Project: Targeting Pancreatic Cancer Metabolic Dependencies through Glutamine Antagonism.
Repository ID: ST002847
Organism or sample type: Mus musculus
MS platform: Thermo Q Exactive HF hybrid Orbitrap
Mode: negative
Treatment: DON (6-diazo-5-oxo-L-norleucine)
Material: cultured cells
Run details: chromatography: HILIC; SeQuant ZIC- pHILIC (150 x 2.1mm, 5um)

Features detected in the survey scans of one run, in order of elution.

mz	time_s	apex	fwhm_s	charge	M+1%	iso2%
94.9627	1711	1.1e5	41	-	-	-
91.0051	1711	5.5e4	23	-	-	-
172.9156	1711	4.0e4	24	-	-	-
166.0144	1711	3.2e4	48	-	-	-
122.0063	1711	2.9e4	7	-	-	-
127.9828	1711	2.8e4	71	-	-	-
114.9351	1712	1.2e5	14	-	-	-
91.0371	1716	4.4e4	5	-	-	-
172.9995	1716	3.0e4	5	-	-	-
114.9350	1718	1.0e5	5	-	-	-
155.9461	1718	3.2e4	26	-	-	-
114.9351	1723	1.1e5	44	-	-	-
167.0569	1727	3.6e4	69	-	-	-
94.9962	1730	1.1e5	8	-	-	-
154.9584	1731	3.0e4	101	-	-	-
165.0186	1734	6.0e4	110	-	-	-
155.9460	1734	3.1e4	20	-	-	-
122.0072	1734	3.0e4	14	-	-	-
94.9628	1735	1.1e5	14	-	-	-
122.0083	1738	2.8e4	7	-	-	-
168.0493	1741	2.7e4	26	-	-	-
167.0569	1742	3.4e4	17	-	-	-
94.9966	1746	9.9e4	6	-	-	-
94.9627	1751	1.0e5	11	-	-	-
91.0371	1753	5.0e4	18	-	-	-
94.9965	1755	1.1e5	12	-	-	-
94.9631	1758	9.6e4	6	-	-	-
91.0056	1758	4.9e4	22	-	-	-
172.9169	1758	3.5e4	17	-	-	-
166.0926	1759	3.0e4	18	-	-	-
172.9982	1760	3.7e4	41	-	-	-
166.0155	1763	3.0e4	7	-	-	-
94.9633	1766	7.1e4	4	-	-	-
122.0067	1767	3.0e4	22	-	-	-
94.9625	1768	9.9e4	17	-	-	-
172.9152	1768	3.5e4	17	-	-	-
94.9962	1775	1.1e5	22	-	-	-
166.0920	1775	3.1e4	34	-	-	-
76.9811	1777	2.7e4	74	-	-	-
91.0057	1778	3.9e4	11	-	-	-
94.9624	1781	8.3e4	11	-	-	-
168.0494	1781	2.8e4	37	-	-	-
91.0050	1782	5.5e4	11	-	-	-
166.0142	1782	3.2e4	11	-	-	-
135.0293	1786	3.0e4	46	-	-	-
122.0078	1788	3.0e4	19	-	-	-
140.9773	1790	2.7e4	25	-	-	-
